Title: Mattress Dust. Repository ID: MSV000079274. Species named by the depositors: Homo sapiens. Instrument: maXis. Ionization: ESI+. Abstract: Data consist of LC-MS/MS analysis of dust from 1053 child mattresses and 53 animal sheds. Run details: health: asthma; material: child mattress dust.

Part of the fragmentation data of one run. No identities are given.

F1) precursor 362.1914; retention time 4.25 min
      Mass Height (%)
=====================
  133.0873       22.1
  177.1145       23.7
  362.1872      100.0

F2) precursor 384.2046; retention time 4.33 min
      Mass Height (%)
=====================
  133.0834       10.2
  381.7019       10.8
  384.2054      100.0

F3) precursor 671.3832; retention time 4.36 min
      Mass Height (%)
=====================
  671.3831      100.0

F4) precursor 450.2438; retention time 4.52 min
      Mass Height (%)
=====================
  144.0745        5.5
  287.0525        5.2
  447.2253        4.4
  447.7331        8.0
  448.2351        5.2
  450.2441      100.0

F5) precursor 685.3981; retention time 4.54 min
      Mass Height (%)
=====================
  685.3976      100.0

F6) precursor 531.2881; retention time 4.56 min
      Mass Height (%)
=====================
  144.0747        6.5
  349.1830        5.6
  449.2351        8.9
  481.2653        6.6
  493.2629        6.6
  525.2891        8.2
  528.2806       10.3
  528.7875        7.4
  529.2823        7.8
  531.2877      100.0

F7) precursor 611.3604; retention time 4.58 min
      Mass Height (%)
=====================
  611.3611      100.0
  611.8157        4.6

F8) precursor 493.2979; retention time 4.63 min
      Mass Height (%)
=====================
  133.0849        9.4
  144.0724        7.8
  166.0871        7.9
  177.1120        8.1
  491.2637       13.3
  491.7686       10.2
  493.2988      100.0

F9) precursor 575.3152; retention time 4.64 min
      Mass Height (%)
=====================
  437.2354        4.3
  449.2364        3.2
  481.2623        6.0
  482.2572        3.0
  493.2646        3.9
  537.2855        3.2
  572.3041        9.9
  572.8019        9.1
  573.3117        5.3
  575.3144      100.0

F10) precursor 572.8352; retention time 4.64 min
      Mass Height (%)
=====================
  133.0847       64.0
  233.0678       61.1
  349.1875       61.5
  393.2085       77.1
  437.2358      100.0
  449.2376       61.5
  481.2643       58.0
  493.2606       62.4
  525.2935       84.4
  537.2949       77.7

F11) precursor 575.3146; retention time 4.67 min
      Mass Height (%)
=====================
  133.0862        8.0
  437.2330        7.0
  550.7894        5.2
  572.3037       10.6
  572.8110        5.7
  573.3141        6.5
  575.3143      100.0

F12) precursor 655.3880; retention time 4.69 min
      Mass Height (%)
=====================
  655.3891      100.0
  655.8687        2.5

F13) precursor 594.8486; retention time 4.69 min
      Mass Height (%)
=====================
  133.0859       77.0
  177.1136       82.3
  305.1515       47.7
  349.1832       45.6
  393.2162       45.9
  437.2375       68.5
  481.2627       53.0
  525.2876       63.3
  537.2888       57.6
  569.3179      100.0

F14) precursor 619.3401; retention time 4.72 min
      Mass Height (%)
=====================
  133.0847        7.7
  144.0775        3.3
  437.2441        4.0
  493.2625        3.1
  525.2882        4.1
  526.2988        3.4
  569.3102        4.7
  616.3345       11.1
  616.8312       10.4
  619.3409      100.0

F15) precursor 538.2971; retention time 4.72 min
      Mass Height (%)
=====================
  144.0768        5.2
  166.0907        6.1
  262.1294        4.2
  535.2776        9.1
  535.7769        3.9
  538.2969      100.0

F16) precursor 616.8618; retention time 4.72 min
      Mass Height (%)
=====================
  133.0852      100.0
  177.1108       81.7
  305.1570       35.4
  349.1809       45.0
  393.2091       55.9
  437.2420       35.4
  481.2567       94.1
  525.2953       67.3
  581.3163       48.0
  613.3408       40.3

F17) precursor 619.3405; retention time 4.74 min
      Mass Height (%)
=====================
  133.0868        4.7
  349.1829        3.7
  405.2105        3.2
  525.2908        3.6
  526.2832        4.6
  569.3160        3.9
  613.3438        3.6
  616.3165        8.5
  616.8398        6.6
  619.3397      100.0

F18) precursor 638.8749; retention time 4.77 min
      Mass Height (%)
=====================
  133.0866       97.5
  144.0763       83.8
  177.1115       67.0
  437.2334       75.9
  481.2615       78.4
  525.2872       77.8
  569.3107       83.1
  581.3177      100.0
  613.3315       56.2
  625.3379       51.4

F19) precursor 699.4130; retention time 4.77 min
      Mass Height (%)
=====================
  699.4138      100.0
  699.8645        3.9

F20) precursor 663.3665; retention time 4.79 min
      Mass Height (%)
=====================
  133.0858        4.6
  144.0754        3.2
  177.1134        3.8
  349.1877        3.1
  437.2383        3.4
  525.2894        4.3
  613.3401        4.6
  660.3630       13.1
  660.8619        5.4
  663.3674      100.0

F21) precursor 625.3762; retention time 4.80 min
      Mass Height (%)
=====================
  625.3761      100.0

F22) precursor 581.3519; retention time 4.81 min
      Mass Height (%)
=====================
  133.0853        7.7
  144.0773        8.1
  188.1044       10.9
  221.1379        9.9
  579.3143       17.1
  579.8177       12.4
  581.3506      100.0

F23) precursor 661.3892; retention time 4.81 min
      Mass Height (%)
=====================
  133.0861      100.0
  177.1121       83.4
  349.1850       47.2
  481.2615       37.4
  525.2903       35.0
  569.3141       69.7
  581.3151       40.8
  613.3373       53.7
  657.3739       39.3

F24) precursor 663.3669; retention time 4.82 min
      Mass Height (%)
=====================
  133.0853       16.9
  177.1130        5.6
  305.1552        8.1
  437.2358        6.4
  481.2636        6.4
  525.2832        9.6
  613.3405        6.5
  660.8556        5.8
  663.3673      100.0

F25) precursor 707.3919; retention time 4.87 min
      Mass Height (%)
=====================
  133.0846        4.0
  393.2122        5.3
  525.2869        5.5
  537.2946        4.0
  613.3397        4.1
  614.3370        4.7
  704.3691        9.7
  704.8750        7.8
  705.3859        4.5
  707.3940      100.0

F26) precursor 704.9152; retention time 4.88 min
      Mass Height (%)
=====================
  133.0838      100.0
  175.0955       39.8
  177.1118       69.2
  494.2750       59.4
  525.2933       55.8
  569.3132       68.5
  570.3245       38.0
  581.3046       57.6
  657.3790       47.1

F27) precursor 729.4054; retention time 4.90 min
      Mass Height (%)
=====================
  133.0844        7.6
  481.2617        3.6
  525.2946        3.2
  569.3205        4.4
  613.3439        5.5
  726.3973        4.0
  726.9054        4.4
  729.4069      100.0

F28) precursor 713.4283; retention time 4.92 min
      Mass Height (%)
=====================
  177.1122        3.3
  713.4288      100.0

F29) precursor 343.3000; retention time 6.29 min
      Mass Height (%)
=====================
  109.1008        5.3
  183.1749       22.0
  240.2357      100.0
  240.7429        7.2
  241.2369       50.5

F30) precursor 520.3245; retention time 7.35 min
      Mass Height (%)
=====================
  133.0846       79.7
  481.2616      100.0

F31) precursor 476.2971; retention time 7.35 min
      Mass Height (%)
=====================
  133.0857       38.8
  177.1122       62.6
  233.0639       43.6
  305.1555       48.7
  437.2361      100.0
  473.7925       55.7

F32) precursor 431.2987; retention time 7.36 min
      Mass Height (%)
=====================
  305.1091        3.4
  393.2063        7.8
  407.2567        2.8
  429.2592        5.2
  429.7534        3.0
  431.2979      100.0

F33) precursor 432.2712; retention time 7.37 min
      Mass Height (%)
=====================
  217.1092        7.9
  305.1590       11.4
  393.2126       16.4
  432.2722      100.0

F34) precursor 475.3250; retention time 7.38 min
      Mass Height (%)
=====================
  437.2327        6.7
  473.7961        4.1
  475.3260      100.0

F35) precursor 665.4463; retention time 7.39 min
      Mass Height (%)
=====================
  663.4440        1.2
  665.4468      100.0

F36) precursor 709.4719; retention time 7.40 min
      Mass Height (%)
=====================
  709.4736      100.0

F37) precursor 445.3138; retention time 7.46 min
      Mass Height (%)
=====================
  325.2743       11.0
  326.2762        5.1
  333.1395        5.6
  445.3137      100.0

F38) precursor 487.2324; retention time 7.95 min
      Mass Height (%)
=====================
  142.9370        8.6
  367.2868        7.0
  383.1572        6.6
  407.2755        6.4
  419.1764        8.6
  487.2317      100.0

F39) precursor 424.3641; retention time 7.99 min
      Mass Height (%)
=====================
  307.2640       15.9
  322.3102      100.0
  323.3129       23.4
  324.3115        4.1

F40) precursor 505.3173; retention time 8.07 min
      Mass Height (%)
=====================
  133.0862       11.1
  151.0962        4.5
  177.1110        7.1
  239.1488        4.7
  407.3368        9.9
  429.3187      100.0
  503.3593       24.7
  505.3166       21.4

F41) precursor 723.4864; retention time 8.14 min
      Mass Height (%)
=====================
  723.4879      100.0

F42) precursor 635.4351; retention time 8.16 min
      Mass Height (%)
=====================
  133.0845        1.5
  339.1580        2.7
  635.4352      100.0

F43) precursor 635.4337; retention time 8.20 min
      Mass Height (%)
=====================
  113.0569        1.9
  133.0851        3.7
  177.1115        2.1
  289.1608        2.0
  333.1867        2.3
  339.1628        2.2
  553.3096        3.2
  635.4339      100.0

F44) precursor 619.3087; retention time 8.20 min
      Mass Height (%)
=====================
  133.0868        3.6
  144.0723        1.9
  177.1108        4.5
  239.0888        2.2
  333.1883        2.9
  499.3623        8.0
  500.3652        5.1
  539.3549        3.3
  617.3730        1.7
  619.3091      100.0

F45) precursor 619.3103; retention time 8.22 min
      Mass Height (%)
=====================
  117.0943        1.2
  124.0793        1.7
  133.0836        1.5
  166.0898        1.4
  177.1123        3.2
  333.1870        2.2
  499.3619        5.9
  500.3654        1.3
  539.3564        1.8
  619.3109      100.0

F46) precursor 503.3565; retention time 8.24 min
      Mass Height (%)
=====================
  503.3568      100.0

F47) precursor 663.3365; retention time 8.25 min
      Mass Height (%)
=====================
  177.1107        0.8
  371.1658        0.8
  543.3882        3.9
  544.3903        2.0
  561.3995        1.4
  562.3923        1.1
  563.4065        1.6
  583.3750        0.9
  663.3378      100.0

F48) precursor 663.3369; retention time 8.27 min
      Mass Height (%)
=====================
  133.0872        2.7
  188.1021        1.0
  309.1225        1.1
  309.2862        1.1
  543.3869        8.0
  562.3988        1.1
  563.3989        1.2
  661.3226        1.3
  663.3365      100.0

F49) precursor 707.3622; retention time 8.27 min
      Mass Height (%)
=====================
  177.1113        2.0
  227.2048        1.9
  587.4105        2.5
  605.4239        3.0
  606.4303        2.9
  607.4314        1.8
  608.4311        1.9
  707.3619      100.0

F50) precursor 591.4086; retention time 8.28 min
      Mass Height (%)
=====================
  133.0809        3.4
  177.1134        5.1
  227.2034        5.0
  228.2029        4.4
  309.2766        3.3
  495.3875        3.2
  591.4059      100.0

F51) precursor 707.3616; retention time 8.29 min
      Mass Height (%)
=====================
  177.1149        1.8
  587.4147        5.0
  605.4158        2.0
  606.4222        1.6
  607.4316        2.5
  707.3613      100.0

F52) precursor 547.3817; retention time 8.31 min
      Mass Height (%)
=====================
  133.0859        4.4
  177.1142        4.2
  227.2008       24.2
  228.2024        8.5
  333.1851        6.0
  547.3818      100.0

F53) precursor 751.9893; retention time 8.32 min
      Mass Height (%)
=====================
  133.0840       90.1
  144.0767       49.4
  166.0881       68.6
  177.1131      100.0
  188.1019       30.1
  210.1186       27.2
  333.1893       61.0
  377.2110       41.7
  649.4496       29.4
  651.4561       27.8

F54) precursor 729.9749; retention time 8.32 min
      Mass Height (%)
=====================
  133.0856       75.2
  144.0758       48.3
  166.0896       44.2
  177.1122       62.3
  221.1371       33.9
  333.1874       28.7
  377.2141       28.5
  649.4453      100.0
  650.4432       38.8
  727.4506       28.1

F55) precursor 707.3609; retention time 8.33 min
      Mass Height (%)
=====================
  133.0864       24.5
  144.0750       17.6
  166.0887       15.8
  177.1101       14.0
  210.1131       11.6
  232.1289        8.1
  289.1628       11.3
  333.1874       17.5
  377.2158        9.9
  707.3616      100.0

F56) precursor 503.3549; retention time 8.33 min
      Mass Height (%)
=====================
  133.0854        7.0
  177.1105        5.0
  227.2012       20.3
  375.1853        5.3
  503.3556      100.0

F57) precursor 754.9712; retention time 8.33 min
      Mass Height (%)
=====================
  133.0849       15.0
  144.0775        9.4
  177.1114       21.5
  221.1390        9.4
  289.1641       10.1
  377.2138       10.7
  751.3860       38.3
  752.3901       31.2
  753.3945       25.4
  754.9671      100.0

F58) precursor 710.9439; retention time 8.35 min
      Mass Height (%)
=====================
  133.0840        5.4
  144.0754        4.2
  166.0869        5.7
  177.1109        9.3
  289.1640        5.9
  333.1892        6.6
  377.2192        6.3
  707.3617       11.2
  708.3582       11.0
  710.9440      100.0

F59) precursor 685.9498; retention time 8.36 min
      Mass Height (%)
=====================
  133.0855       68.0
  144.0761       41.2
  166.0878       76.8
  177.1131       92.8
  188.1015       36.7
  333.1891       46.8
  377.2170       40.9
  605.4214       42.9
  683.4381      100.0
  684.4388       63.0

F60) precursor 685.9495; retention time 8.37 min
      Mass Height (%)
=====================
  133.0858       40.0
  144.0752       17.7
  177.1107       20.9
  289.1622       12.7
  333.1895       26.6
  377.2152       13.5
  605.4213       21.5
  606.4290       18.3
  683.4337      100.0
  684.4324       54.8

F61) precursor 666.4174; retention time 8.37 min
      Mass Height (%)
=====================
  133.0861        6.7
  144.0766        6.7
  166.0911        2.9
  177.1119        6.0
  289.1624        2.5
  333.1868        6.5
  663.3292        6.6
  663.4305        2.8
  664.3369        3.9
  666.4153      100.0

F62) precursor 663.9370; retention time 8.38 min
      Mass Height (%)
=====================
  133.0859      100.0
  144.0783       81.8
  166.0903       55.9
  177.1115       75.1
  188.1015       74.0
  289.1608       29.1
  333.1892       52.2
  375.1975       37.9
  377.2185       28.0
  421.2342       27.5

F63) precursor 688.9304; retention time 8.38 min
      Mass Height (%)
=====================
  133.0827       13.4
  166.0884        7.7
  177.1113        9.1
  188.1013       10.6
  333.1859        8.5
  605.4214       14.1
  685.4271        7.7
  687.4264        7.3
  688.9259      100.0

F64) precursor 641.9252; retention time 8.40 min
      Mass Height (%)
=====================
  133.0855       43.2
  144.0771       17.8
  166.0883       25.3
  177.1121       38.9
  289.1618       16.3
  333.1876       22.4
  377.2168       15.6
  561.3934       27.9
  639.4078      100.0
  640.4095       61.4

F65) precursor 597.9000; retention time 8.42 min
      Mass Height (%)
=====================
  133.0856       24.7
  144.0765       22.2
  166.0876       19.8
  177.1112       22.5
  221.1351       19.3
  289.1631       14.5
  333.1865       19.9
  377.2177       12.4
  595.3816      100.0
  596.3876       47.2

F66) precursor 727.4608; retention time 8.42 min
      Mass Height (%)
=====================
  649.4548        1.9
  727.4601      100.0

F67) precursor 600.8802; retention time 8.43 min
      Mass Height (%)
=====================
  133.0851        9.5
  144.0763        5.9
  166.0898        6.0
  177.1096       11.0
  333.1819        5.3
  597.3875        5.6
  599.3647       20.4
  600.8768      100.0

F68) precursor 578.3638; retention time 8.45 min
      Mass Height (%)
=====================
  144.0773        3.7
  166.0888        4.0
  177.1122        6.3
  227.2038        5.0
  289.1617        3.6
  333.1912        5.3
  377.2097        4.6
  575.3620        3.2
  578.3623      100.0

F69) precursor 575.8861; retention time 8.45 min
      Mass Height (%)
=====================
  133.0855       62.6
  166.0872      100.0
  177.1115       76.8
  227.1992       72.7
  333.1813       46.5

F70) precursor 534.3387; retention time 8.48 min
      Mass Height (%)
=====================
  133.0859       11.7
  144.0770       13.2
  166.0913        9.1
  177.1116        5.5
  178.1169        5.3
  227.2025        5.7
  377.2149        9.0
  532.3250       10.8
  532.3809        5.7
  534.3368      100.0

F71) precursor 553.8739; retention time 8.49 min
      Mass Height (%)
=====================
  227.2015       15.0
  465.2459        5.7
  551.3564      100.0
  552.3602       40.1

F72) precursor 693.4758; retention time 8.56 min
      Mass Height (%)
=====================
  283.2639        2.9
  693.4752      100.0

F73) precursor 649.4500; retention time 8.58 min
      Mass Height (%)
=====================
  649.4516      100.0

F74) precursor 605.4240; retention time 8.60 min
      Mass Height (%)
=====================
  227.2054        1.6
  605.4241      100.0

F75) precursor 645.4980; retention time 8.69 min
      Mass Height (%)
=====================
  133.0844      100.0
  169.1923       38.0
  177.1112       72.8
  257.2472       57.0
  459.2776       17.8
  627.4617       23.9
  645.4963       24.7

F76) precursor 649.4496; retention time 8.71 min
      Mass Height (%)
=====================
  177.1127        4.4
  283.2578        4.8
  649.4490      100.0

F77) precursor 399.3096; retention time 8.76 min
      Mass Height (%)
=====================
  283.2630        4.6
  309.2784       19.9
  310.3123        4.8
  311.2963        4.7
  399.3092      100.0

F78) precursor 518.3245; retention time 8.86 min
      Mass Height (%)
=====================
  160.9724       14.6
  162.9898       21.9
  183.1789        8.6
  227.1976       60.7
  228.2034        9.1
  359.2071        9.0
  518.3238      100.0

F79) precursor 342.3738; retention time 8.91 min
      Mass Height (%)
=====================
  298.3479        2.5
  342.3739      100.0

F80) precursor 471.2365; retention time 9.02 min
      Mass Height (%)
=====================
  142.9385       15.8
  144.9375        4.9
  347.2572        6.3
  391.2805        7.7
  471.2339      100.0

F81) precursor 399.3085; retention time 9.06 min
      Mass Height (%)
=====================
  311.2975       14.8
  399.3091      100.0

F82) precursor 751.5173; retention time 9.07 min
      Mass Height (%)
=====================
  133.0836        3.8
  749.5022       28.2
  751.5166      100.0

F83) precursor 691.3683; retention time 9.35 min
      Mass Height (%)
=====================
  571.4175        5.2
  691.3672      100.0

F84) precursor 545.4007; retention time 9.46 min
      Mass Height (%)
=====================
  255.2322       10.3
  545.4015      100.0

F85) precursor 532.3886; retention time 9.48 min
      Mass Height (%)
=====================
  227.1982       16.7
  529.3691       21.9
  530.3738       28.6
  532.3911      100.0

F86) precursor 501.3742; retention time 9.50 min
      Mass Height (%)
=====================
  255.2280        7.5
  501.3770      100.0

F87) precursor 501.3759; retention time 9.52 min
      Mass Height (%)
=====================
  255.2376        4.1
  501.3758      100.0

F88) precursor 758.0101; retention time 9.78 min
      Mass Height (%)
=====================
  133.0851      100.0
  144.0764       47.7
  166.0897       77.0
  177.1135       97.0
  188.1049       69.3
  199.0954       35.5
  221.1420       56.7
  225.2607       34.3
  289.1626       40.1
  333.1887       42.2

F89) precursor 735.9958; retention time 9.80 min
      Mass Height (%)
=====================
  124.0793       33.7
  133.0846      100.0
  166.0862       42.4
  177.1116       73.7
  188.1014       53.2
  210.1125       40.4
  221.1394       36.0
  331.1700       31.0
  333.1864       30.8
  733.5058       54.8

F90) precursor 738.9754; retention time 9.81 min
      Mass Height (%)
=====================
  133.0852        6.3
  166.0891       11.7
  177.1099        6.8
  188.1006       11.5
  210.1155        9.9
  225.2527        5.4
  309.1958        5.0
  333.1853        5.0
  377.2132        6.7
  738.9758      100.0

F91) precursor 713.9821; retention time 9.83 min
      Mass Height (%)
=====================
  133.0856      100.0
  144.0748       61.3
  166.0879       38.3
  175.0944       17.3
  177.1117       58.7
  188.1004       25.2
  221.1371       36.8
  232.1286       20.9
  289.1577       24.2
  333.1867       23.6

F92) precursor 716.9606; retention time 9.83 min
      Mass Height (%)
=====================
  133.0852       10.6
  144.0765       13.9
  166.0856        6.2
  177.1130        5.6
  221.1383        6.5
  333.1915        4.1
  701.4098        4.4
  715.4326        4.8
  716.9603      100.0

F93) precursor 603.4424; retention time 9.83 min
      Mass Height (%)
=====================
  603.4426      100.0

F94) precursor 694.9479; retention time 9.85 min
      Mass Height (%)
=====================
  133.0830       14.2
  144.0756       12.9
  166.0878       10.5
  177.1126        9.4
  188.1026        5.0
  210.1145        5.1
  289.1639        4.1
  331.1699        5.0
  333.1922        7.0
  694.9476      100.0

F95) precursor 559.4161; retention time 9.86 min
      Mass Height (%)
=====================
  255.2300        7.3
  559.4167      100.0

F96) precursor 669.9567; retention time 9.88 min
      Mass Height (%)
=====================
  133.0856       81.9
  144.0751       99.5
  166.0889       75.5
  177.1127      100.0
  188.1029       51.2
  221.1370       41.6
  225.2570       25.7
  232.1265       32.1
  289.1635       32.4
  333.1901       32.1

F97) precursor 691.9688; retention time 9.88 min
      Mass Height (%)
=====================
  133.0865       91.6
  144.0754       87.6
  166.0930       28.9
  177.1127      100.0
  221.1375       44.9
  333.1904       26.7
  377.2062       18.7
  689.4750       58.6

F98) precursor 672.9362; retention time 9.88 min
      Mass Height (%)
=====================
  133.0860        6.5
  144.0763        7.3
  166.0899       11.7
  177.1128        4.9
  188.1022        5.8
  210.1147        3.7
  221.1369        3.5
  232.1316        2.3
  333.1920        3.3
  672.9372      100.0

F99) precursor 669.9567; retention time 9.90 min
      Mass Height (%)
=====================
  133.0851      100.0
  144.0773       33.9
  166.0905       49.8
  177.1122       90.0
  188.1022       43.7
  210.1155       24.6
  221.1355       22.9
  225.2522       25.4
  243.1553       22.4
  333.1909       55.3

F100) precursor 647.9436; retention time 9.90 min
      Mass Height (%)
=====================
  133.0858      100.0
  144.0761       57.9
  166.0884       50.4
  177.1110       90.3
  188.1020       59.7
  210.1140       26.7
  221.1425       28.4
  289.1596       33.1
  333.1858       35.0
  645.4527       26.5

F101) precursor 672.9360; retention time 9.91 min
      Mass Height (%)
=====================
  133.0847        8.9
  166.0893        6.1
  177.1121        5.7
  221.1325        5.6
  672.9351      100.0

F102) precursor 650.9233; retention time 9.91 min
      Mass Height (%)
=====================
  133.0860        9.1
  144.0755        6.8
  166.0898        6.7
  177.1116        4.5
  188.1037        5.1
  289.1619        5.7
  333.1879        5.9
  419.2274        4.0
  647.4656        4.2
  650.9248      100.0

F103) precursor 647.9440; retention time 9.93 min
      Mass Height (%)
=====================
  124.0807       23.4
  133.0855      100.0
  144.0766       53.1
  166.0893       29.3
  177.1113       58.4
  188.1044       29.3
  221.1392       31.4
  289.1624       26.0
  333.1880       29.8
  375.1972       33.1

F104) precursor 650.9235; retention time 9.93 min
      Mass Height (%)
=====================
  133.0849        4.7
  166.0911        3.3
  177.1107        4.0
  210.1115        4.2
  221.1385        2.7
  289.1601        4.8
  647.4693        2.7
  649.4059        3.6
  650.9238      100.0

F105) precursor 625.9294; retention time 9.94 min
      Mass Height (%)
=====================
  133.0862      100.0
  144.0754       51.8
  166.0894       40.3
  177.1105       86.2
  188.1020       27.8
  221.1382       34.0
  232.1294       20.2
  289.1622       18.2
  333.1906       24.6
  375.1969       19.8

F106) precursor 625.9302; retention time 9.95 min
      Mass Height (%)
=====================
  133.0859      100.0
  144.0755       77.3
  146.0911       24.6
  155.0993       29.3
  166.0917       70.3
  177.1113       93.8
  188.1013       43.0
  221.1411       48.4
  333.1887       26.5
  613.3460       35.5

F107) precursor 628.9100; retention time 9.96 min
      Mass Height (%)
=====================
  133.0866        9.3
  144.0769        6.2
  166.0880        8.1
  177.1131        7.5
  188.1003        5.2
  289.1602        5.6
  333.1899        5.8
  377.2081        6.6
  627.3915        6.5
  628.9100      100.0

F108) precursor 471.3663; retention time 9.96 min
      Mass Height (%)
=====================
  471.3660      100.0

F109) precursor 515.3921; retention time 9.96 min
      Mass Height (%)
=====================
  255.2314        4.7
  515.3930      100.0

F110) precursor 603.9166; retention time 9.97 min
      Mass Height (%)
=====================
  133.0859       75.9
  134.0939       26.9
  144.0777       59.5
  166.0879       53.5
  177.1117      100.0
  188.1029       35.9
  210.1167       41.3
  221.1394       37.7
  289.1628       26.3
  333.1885       30.8

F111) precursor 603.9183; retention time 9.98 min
      Mass Height (%)
=====================
  133.0858      100.0
  144.0761       44.5
  155.0974       22.8
  166.0902       38.0
  177.1120       55.6
  188.1004       28.8
  221.1395       18.4
  289.1631       25.6
  333.1879       21.4
  419.2286       11.9

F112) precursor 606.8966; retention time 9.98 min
      Mass Height (%)
=====================
  133.0854        6.0
  144.0739        7.8
  166.0873       11.3
  177.1095        6.2
  188.1039        3.6
  289.1618        3.8
  333.1887        4.9
  419.2273        2.9
  604.4388        5.2
  606.8971      100.0

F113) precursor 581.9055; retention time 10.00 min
      Mass Height (%)
=====================
  133.0856       71.3
  144.0773       51.9
  166.0901       42.7
  177.1126      100.0
  199.1338       21.8
  289.1614       27.7
  311.2935       22.1
  333.1908       26.2
  375.2004       28.1
  569.3148       25.5

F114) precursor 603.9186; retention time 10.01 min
      Mass Height (%)
=====================
  133.0842      100.0
  144.0767       43.8
  166.0903       27.6
  177.1131       54.2
  188.1052       62.3
  283.2642       34.5
  289.1641       29.6

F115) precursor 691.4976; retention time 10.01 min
      Mass Height (%)
=====================
  689.4792       12.4
  691.4981      100.0

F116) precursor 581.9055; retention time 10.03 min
      Mass Height (%)
=====================
  133.0857      100.0
  144.0771       27.5
  166.0905       31.7
  177.1106       32.9
  199.1313       28.9
  221.1415       22.6
  283.2641       20.9
  333.1955       33.7
  375.2011       21.3
  569.3195       24.4

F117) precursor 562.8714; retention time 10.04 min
      Mass Height (%)
=====================
  133.0862       11.9
  144.0787        4.8
  166.0884        4.3
  177.1105        7.0
  255.2333        6.7
  333.1872        7.2
  559.4186       22.8
  560.4222       20.2
  561.3700        4.3
  562.8708      100.0

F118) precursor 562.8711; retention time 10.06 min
      Mass Height (%)
=====================
  133.0882       12.2
  177.1107       10.9
  188.0963        8.3
  221.1370       10.1
  255.2269        7.2
  289.1602        7.2
  559.4185       23.6
  560.4227       65.5
  561.3553       18.3
  562.8693      100.0
